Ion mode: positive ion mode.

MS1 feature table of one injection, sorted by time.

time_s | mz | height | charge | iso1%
1015 | 770.849 | 1.1e1 | - | -
1015 | 261.143 | 1.0e1 | - | -
1015 | 544.123 | 2.4e1 | - | -
1015 | 564.205 | 2.2e1 | - | -
1015 | 528.558 | 1.4e1 | - | -
1016 | 606.593 | 4.7e1 | - | -
1016 | 595.601 | 3.6e1 | - | -
1016 | 430.911 | 3.1e1 | - | -
1016 | 651.654 | 2.1e1 | - | -
1016 | 485.344 | 1.4e1 | - | -
1016 | 555.573 | 1.3e1 | - | -
1016 | 677.687 | 1.3e1 | - | -
1016 | 315.180 | 1.0e1 | - | -
1016 | 414.274 | 3.7e1 | - | -
1016 | 730.737 | 1.9e1 | - | -
1016 | 539.534 | 1.7e1 | - | -
1016 | 500.525 | 1.2e1 | - | -
1016 | 326.888 | 1.2e1 | - | -
1017 | 229.141 | 4.1e1 | - | -
1017 | 636.639 | 3.6e1 | - | -
1017 | 546.500 | 3.0e1 | - | -
1017 | 607.606 | 2.6e1 | - | -
1017 | 649.660 | 2.2e1 | - | -
1017 | 383.275 | 1.6e1 | - | -
1017 | 554.560 | 3.2e1 | - | -
1017 | 215.125 | 3.0e1 | - | -
1017 | 603.560 | 1.7e1 | - | -
1017 | 600.557 | 1.7e1 | - | -
1017 | 439.332 | 1.2e1 | - | -
1017 | 404.912 | 1.0e1 | - | -
1017 | 746.751 | 1.0e1 | - | -
1018 | 526.534 | 3.6e1 | - | -
1018 | 536.515 | 3.6e1 | - | -
1018 | 621.456 | 3.0e1 | - | -
1018 | 654.602 | 2.4e1 | - | -
1018 | 651.675 | 2.0e1 | - | -
1018 | 498.897 | 2.0e1 | - | -
1018 | 558.513 | 1.1e1 | - | -
1018 | 524.527 | 2.9e1 | - | -
1018 | 217.108 | 2.7e1 | - | -
1018 | 443.338 | 2.7e1 | - | -
1018 | 522.509 | 2.6e1 | - | -
1018 | 496.488 | 1.7e1 | - | -
1018 | 670.638 | 1.7e1 | - | -
1019 | 393.302 | 3.3e1 | - | -
1019 | 672.648 | 2.9e1 | - | -
1019 | 512.522 | 2.4e1 | - | -
1019 | 553.560 | 2.0e1 | - | -
1019 | 668.610 | 1.1e1 | - | -
1019 | 660.641 | 3.6e1 | - | -
1019 | 658.631 | 2.8e1 | 1 | 60
1019 | 642.587 | 2.7e1 | - | -
1019 | 688.669 | 2.5e1 | - | -
1019 | 197.982 | 2.1e1 | - | -
1019 | 686.658 | 2.1e1 | - | -
1019 | 504.451 | 1.2e1 | - | -
1020 | 538.533 | 4.6e1 | - | -
1020 | 569.582 | 3.2e1 | - | -
1020 | 393.295 | 2.7e1 | - | -
1020 | 146.984 | 2.6e1 | - | -
1020 | 355.288 | 2.5e1 | - | -
1020 | 577.551 | 2.2e1 | - | -
1020 | 538.177 | 1.6e1 | - | -
1020 | 102.094 | 1.5e1 | - | -
1020 | 583.600 | 2.8e1 | - | -
1020 | 539.549 | 1.9e1 | - | -
1020 | 708.177 | 1.7e1 | - | -
1021 | 597.605 | 2.2e1 | - | -
1021 | 586.532 | 1.7e1 | - | -
1021 | 541.555 | 1.6e1 | - | -
1021 | 687.661 | 1.4e1 | - | -
1021 | 636.650 | 4.1e1 | 1 | 61
1021 | 469.925 | 3.1e1 | - | -
1021 | 674.658 | 2.6e1 | - | -
1021 | 391.282 | 2.6e1 | - | -
1021 | 492.449 | 1.7e1 | - | -
1021 | 679.687 | 1.7e1 | - | -
1021 | 170.094 | 1.1e1 | - | -
1021 | 124.090 | 1.0e1 | - | -
1021 | 927.248 | 9.1e0 | - | -
1022 | 593.404 | 4.1e1 | - | -
1022 | 510.508 | 2.7e1 | - | -
1022 | 520.479 | 2.4e1 | - | -
1022 | 716.719 | 2.1e1 | - | -
1022 | 471.331 | 2.1e1 | - | -
1022 | 615.562 | 1.5e1 | - | -
1022 | 559.379 | 1.4e1 | - | -
1022 | 610.621 | 4.2e1 | - | -
1022 | 376.317 | 3.1e1 | - | -
1022 | 565.560 | 2.4e1 | - | -
1022 | 534.495 | 2.4e1 | - | -
1022 | 535.493 | 2.2e1 | - | -
1022 | 326.874 | 2.0e1 | - | -
1022 | 673.637 | 1.3e1 | - | -
1022 | 105.957 | 1.0e1 | - | -
1023 | 678.678 | 3.4e1 | - | -
1023 | 534.504 | 2.8e1 | - | -
1023 | 637.644 | 2.6e1 | - | -
1023 | 561.523 | 2.2e1 | - | -
1023 | 374.308 | 2.2e1 | - | -
1023 | 304.302 | 1.7e1 | - | -
1023 | 259.157 | 1.6e1 | - | -
1023 | 744.735 | 1.4e1 | - | -
1023 | 702.880 | 1.4e1 | - | -
1023 | 779.501 | 2.6e1 | - | -
1023 | 645.599 | 1.8e1 | - | -
1023 | 506.464 | 1.8e1 | - | -
1023 | 136.025 | 1.4e1 | - | -
1024 | 664.664 | 4.7e1 | - | -
1024 | 621.619 | 3.4e1 | - | -
1024 | 469.934 | 3.1e1 | - | -
1024 | 304.975 | 3.1e1 | - | -
1024 | 594.415 | 2.3e1 | - | -
1024 | 393.307 | 2.2e1 | - | -
1024 | 689.699 | 1.6e1 | - | -
1024 | 674.667 | 3.9e1 | - | -
1024 | 182.192 | 3.2e1 | - | -
1024 | 560.514 | 3.0e1 | - | -
1024 | 546.488 | 2.7e1 | - | -
1024 | 102.091 | 2.3e1 | - | -
1024 | 519.465 | 1.4e1 | - | -
1024 | 508.942 | 1.1e1 | - | -
1025 | 524.527 | 4.2e1 | - | -
1025 | 229.145 | 3.6e1 | - | -
1025 | 574.538 | 3.1e1 | - | -
1025 | 566.891 | 2.9e1 | - | -
1025 | 605.575 | 2.1e1 | - | -
1025 | 197.975 | 1.7e1 | - | -
1025 | 554.555 | 4.3e1 | 1 | 43
1025 | 593.577 | 3.7e1 | - | -
1025 | 548.516 | 3.5e1 | - | -
1025 | 702.700 | 2.6e1 | - | -
1025 | 549.511 | 2.4e1 | - | -
1025 | 444.336 | 1.5e1 | - | -
1026 | 630.602 | 5.0e1 | - | -
1026 | 609.625 | 4.0e1 | - | -
1026 | 658.638 | 3.9e1 | 1 | 56
1026 | 401.937 | 3.1e1 | - | -
1026 | 633.619 | 2.5e1 | - | -
1026 | 704.704 | 2.3e1 | - | -
1026 | 577.560 | 2.2e1 | - | -
1026 | 186.154 | 2.0e1 | - | -
1026 | 111.020 | 1.3e1 | - | -
1026 | 595.608 | 4.4e1 | - | -
1026 | 686.650 | 2.8e1 | - | -
1026 | 217.107 | 2.4e1 | - | -
1026 | 506.472 | 1.4e1 | - | -
1026 | 440.955 | 1.3e1 | - | -
1026 | 809.861 | 1.2e1 | - | -
1027 | 616.575 | 4.2e1 | - | -
1027 | 692.716 | 3.0e1 | - | -
1027 | 635.636 | 2.8e1 | - | -
1027 | 614.567 | 2.7e1 | - | -
1027 | 619.599 | 2.5e1 | - | -
1027 | 496.484 | 2.4e1 | - | -
1027 | 688.685 | 2.3e1 | - | -
1027 | 570.593 | 2.2e1 | - | -
1027 | 468.443 | 1.7e1 | - | -
1027 | 494.481 | 1.6e1 | - | -
1027 | 509.480 | 1.5e1 | - | -
1027 | 685.655 | 1.5e1 | - | -
1027 | 170.101 | 1.3e1 | - | -
1027 | 859.601 | 5.0e1 | - | -
1027 | 602.559 | 4.5e1 | - | -
1027 | 526.532 | 4.1e1 | - | -
1027 | 638.663 | 3.9e1 | - | -
1027 | 672.644 | 3.3e1 | - | -
1027 | 498.904 | 3.2e1 | - | -
1027 | 512.517 | 3.1e1 | - | -
1027 | 700.660 | 2.8e1 | - | -
1027 | 508.489 | 2.5e1 | - | -
1027 | 507.455 | 1.7e1 | - | -
1027 | 359.245 | 1.6e1 | - | -
1028 | 362.926 | 4.2e1 | - | -
1028 | 146.982 | 3.6e1 | - | -
1028 | 581.592 | 3.5e1 | - | -
1028 | 103.957 | 2.4e1 | - | -
1028 | 586.528 | 2.6e1 | - | -
1028 | 631.603 | 2.4e1 | - | -
1028 | 141.961 | 1.9e1 | - | -
1028 | 422.343 | 1.9e1 | - | -
1028 | 691.689 | 1.8e1 | - | -
1028 | 530.469 | 1.5e1 | - | -
1028 | 671.623 | 1.2e1 | - | -
1029 | 611.637 | 2.5e1 | - | -
1029 | 702.851 | 2.4e1 | - | -
1029 | 112.086 | 2.0e1 | - | -
1029 | 540.549 | 4.7e1 | 1 | 34
1029 | 605.587 | 3.6e1 | - | -
1029 | 534.510 | 3.5e1 | - | -
1029 | 714.693 | 2.3e1 | - | -
1029 | 831.584 | 2.3e1 | - | -
1029 | 525.521 | 2.0e1 | - | -
1029 | 521.478 | 1.9e1 | - | -
1029 | 812.810 | 1.5e1 | - | -
1029 | 685.641 | 1.4e1 | - | -
1030 | 770.841 | 2.3e1 | - | -
1031 | 644.607 | 4.9e1 | - | -
1031 | 522.501 | 3.6e1 | - | -
1031 | 575.410 | 3.0e1 | - | -
1031 | 639.668 | 2.1e1 | - | -
1031 | 452.410 | 2.0e1 | - | -
1031 | 657.625 | 1.8e1 | - | -
1031 | 682.629 | 1.6e1 | - | -
1031 | 554.434 | 1.2e1 | - | -
1031 | 550.536 | 5.0e1 | - | -
1031 | 562.537 | 3.8e1 | - | -
1031 | 510.493 | 3.4e1 | - | -
1031 | 688.669 | 3.3e1 | - | -
1031 | 591.575 | 2.5e1 | - | -
1031 | 508.489 | 2.4e1 | - | -
1031 | 383.278 | 1.6e1 | - | -
1031 | 742.710 | 1.1e1 | - | -
1032 | 576.547 | 5.0e1 | - | -
1032 | 469.922 | 4.6e1 | - | -
1032 | 602.568 | 4.5e1 | - | -
1032 | 638.656 | 4.8e1 | - | -
1032 | 674.655 | 4.6e1 | - | -
1032 | 628.573 | 3.1e1 | - | -
1032 | 537.916 | 2.6e1 | - | -
1032 | 653.674 | 2.3e1 | - | -
1032 | 706.722 | 2.3e1 | - | -
1032 | 471.333 | 2.2e1 | - | -
1033 | 859.611 | 4.8e1 | 1 | 61
1033 | 595.605 | 4.2e1 | - | -
1033 | 401.934 | 4.1e1 | - | -
1033 | 524.518 | 3.8e1 | - | -
1033 | 583.598 | 3.2e1 | - | -
1033 | 635.619 | 3.1e1 | - | -
1033 | 527.546 | 2.1e1 | - | -
1033 | 498.504 | 2.0e1 | - | -
1033 | 575.530 | 1.6e1 | - | -
1033 | 569.848 | 1.5e1 | - | -
1033 | 440.945 | 1.1e1 | - | -
1033 | 536.511 | 4.1e1 | - | -
1033 | 656.612 | 3.6e1 | - | -
1033 | 304.978 | 3.2e1 | - | -
1033 | 566.891 | 3.0e1 | - | -
1033 | 182.189 | 2.8e1 | - | -
1033 | 668.617 | 2.4e1 | - | -
1033 | 368.386 | 2.3e1 | - | -
1033 | 494.464 | 2.1e1 | - | -
1033 | 680.706 | 1.8e1 | 1 | 65
1034 | 610.636 | 4.8e1 | - | -
1034 | 664.675 | 4.7e1 | - | -
1034 | 554.567 | 4.3e1 | 1 | 48
1034 | 548.515 | 4.2e1 | - | -
1034 | 531.387 | 3.7e1 | - | -
1034 | 215.125 | 3.5e1 | - | -
1034 | 572.510 | 3.3e1 | - | -
1034 | 642.603 | 3.0e1 | - | -
1034 | 634.880 | 2.8e1 | - | -
1034 | 645.608 | 1.7e1 | - | -
1034 | 809.869 | 1.2e1 | - | -
1034 | 694.494 | 4.4e1 | 1 | 58
1034 | 362.933 | 4.3e1 | - | -
1034 | 630.604 | 3.8e1 | - | -
1034 | 692.698 | 3.4e1 | - | -
1034 | 670.616 | 3.0e1 | - | -
1034 | 614.558 | 2.7e1 | - | -
1034 | 1104.738 | 2.2e1 | - | -
1034 | 523.503 | 1.8e1 | - | -
1034 | 462.856 | 9.4e0 | - | -
1035 | 229.141 | 4.3e1 | - | -
1035 | 607.600 | 4.1e1 | - | -
1035 | 661.647 | 3.4e1 | - | -
1035 | 593.586 | 3.1e1 | - | -
1035 | 796.768 | 1.4e1 | - | -
1035 | 619.613 | 3.7e1 | - | -
1035 | 605.897 | 3.0e1 | - | -
1035 | 609.613 | 2.6e1 | - | -
1035 | 704.706 | 2.6e1 | - | -
1035 | 535.504 | 2.4e1 | - | -
1035 | 677.684 | 2.3e1 | - | -
1035 | 457.308 | 1.6e1 | - | -
1036 | 632.603 | 5.2e1 | - | -
1036 | 646.626 | 4.7e1 | - | -
1036 | 574.537 | 4.6e1 | - | -
1036 | 581.581 | 3.6e1 | - | -
1036 | 619.437 | 2.5e1 | - | -
1036 | 577.552 | 2.2e1 | - | -
1036 | 549.519 | 2.1e1 | - | -
1036 | 736.535 | 2.0e1 | - | -
1036 | 748.530 | 1.9e1 | - | -
1036 | 584.621 | 1.7e1 | - | -
1036 | 530.833 | 1.6e1 | - | -
1036 | 742.504 | 1.5e1 | - | -
1036 | 844.622 | 1.2e1 | - | -
1036 | 751.533 | 5.1e1 | - | -
1036 | 630.592 | 4.7e1 | - | -
1036 | 562.531 | 4.3e1 | - | -
1036 | 674.660 | 3.9e1 | - | -
1036 | 575.422 | 3.6e1 | - | -
1036 | 664.465 | 3.5e1 | - | -
1036 | 182.192 | 3.4e1 | - | -
1036 | 625.638 | 2.0e1 | - | -
1036 | 576.416 | 1.3e1 | - | -
1037 | 621.619 | 3.8e1 | - | -
1037 | 570.600 | 3.0e1 | - | -
1037 | 673.892 | 2.4e1 | - | -
1037 | 229.146 | 3.7e1 | - | -
1037 | 765.519 | 2.7e1 | - | -
1037 | 652.681 | 2.6e1 | - | -
1037 | 547.492 | 1.9e1 | - | -
1037 | 1103.722 | 1.6e1 | - | -
1037 | 585.497 | 1.6e1 | - | -
1038 | 588.552 | 4.0e1 | - | -
1038 | 593.576 | 3.2e1 | - | -
1038 | 565.552 | 3.0e1 | - | -
1038 | 673.643 | 2.2e1 | - | -
1038 | 542.569 | 2.1e1 | - | -
1038 | 561.512 | 1.6e1 | - | -
1038 | 170.097 | 1.5e1 | - | -
1038 | 124.088 | 1.5e1 | - | -
1038 | 582.601 | 5.1e1 | - | -
1038 | 355.284 | 4.9e1 | - | -
1038 | 621.612 | 3.7e1 | - | -
1038 | 534.502 | 3.6e1 | - | -
1038 | 548.521 | 3.4e1 | - | -
1038 | 498.903 | 3.3e1 | - | -
1038 | 658.622 | 3.2e1 | - | -
1038 | 702.687 | 2.8e1 | 1 | 50
1038 | 628.579 | 2.6e1 | - | -
1038 | 700.672 | 2.6e1 | - | -
1038 | 712.669 | 2.1e1 | - | -
1038 | 518.470 | 1.9e1 | - | -
1038 | 236.986 | 1.6e1 | - | -
1038 | 839.631 | 1.2e1 | - | -
1039 | 660.647 | 4.0e1 | - | -
1039 | 546.495 | 3.7e1 | - | -
1039 | 651.657 | 3.3e1 | - | -
1039 | 510.501 | 3.1e1 | - | -
1039 | 551.533 | 2.4e1 | - | -
1039 | 444.334 | 1.8e1 | - | -
1039 | 326.884 | 1.7e1 | - | -
1039 | 741.867 | 1.7e1 | - | -
1039 | 571.494 | 1.7e1 | - | -
1039 | 408.367 | 1.5e1 | - | -
1039 | 616.582 | 4.7e1 | - | -
1039 | 536.517 | 3.8e1 | - | -
1039 | 633.610 | 3.1e1 | - | -
1039 | 649.654 | 3.0e1 | - | -
1039 | 549.509 | 2.1e1 | - | -
1039 | 689.677 | 2.0e1 | - | -
1039 | 693.730 | 1.2e1 | - | -
1039 | 559.380 | 1.2e1 | - | -
1040 | 590.561 | 4.4e1 | - | -
1040 | 647.636 | 3.0e1 | - | -
1040 | 520.488 | 2.8e1 | - | -
1040 | 532.497 | 2.6e1 | - | -
1040 | 625.648 | 2.2e1 | - | -
1040 | 530.843 | 1.5e1 | - | -
1040 | 567.567 | 3.7e1 | - | -
1040 | 422.342 | 3.6e1 | - | -
1040 | 304.973 | 2.7e1 | - | -
1040 | 400.310 | 2.0e1 | - | -
1040 | 809.835 | 1.3e1 | - | -
1041 | 540.546 | 4.8e1 | - | -
1041 | 609.619 | 3.5e1 | - | -
1041 | 574.525 | 3.2e1 | - | -
1041 | 684.653 | 2.0e1 | - | -
1041 | 562.536 | 4.8e1 | - | -
1041 | 597.613 | 3.3e1 | - | -
1041 | 558.513 | 2.2e1 | - | -
1041 | 601.537 | 2.1e1 | - | -
1042 | 624.639 | 5.1e1 | - | -
1042 | 442.304 | 4.2e1 | - | -
1042 | 660.635 | 3.8e1 | - | -
1042 | 614.569 | 3.2e1 | - | -
1042 | 690.695 | 2.9e1 | - | -
1042 | 619.589 | 2.9e1 | - | -
1042 | 642.592 | 2.4e1 | - | -
1042 | 326.875 | 1.9e1 | - | -
1042 | 605.578 | 3.6e1 | - | -
1042 | 700.663 | 2.5e1 | - | -
1042 | 651.646 | 2.3e1 | - | -
1042 | 197.975 | 1.8e1 | - | -
1043 | 646.623 | 5.0e1 | - | -
1043 | 548.531 | 3.7e1 | - | -
1043 | 621.622 | 3.3e1 | - | -
1043 | 666.688 | 3.3e1 | - | -
1043 | 566.889 | 3.2e1 | - | -
1043 | 643.603 | 1.5e1 | - | -
1043 | 644.913 | 1.5e1 | - | -
1043 | 365.891 | 1.4e1 | - | -
1043 | 701.219 | 1.2e1 | - | -
1043 | 538.539 | 4.5e1 | 1 | 55
1043 | 823.545 | 3.5e1 | - | -
1043 | 593.584 | 3.1e1 | - | -
1043 | 690.683 | 3.1e1 | - | -
1043 | 649.641 | 3.0e1 | - | -
1043 | 704.704 | 2.4e1 | - | -
1043 | 492.455 | 1.8e1 | - | -
1043 | 559.496 | 1.6e1 | - | -
1043 | 173.080 | 1.0e1 | - | -
1044 | 304.976 | 3.4e1 | - | -
1044 | 569.580 | 3.1e1 | - | -
1044 | 670.627 | 2.9e1 | - | -
1044 | 583.600 | 2.7e1 | - | -
1044 | 734.788 | 2.7e1 | - | -
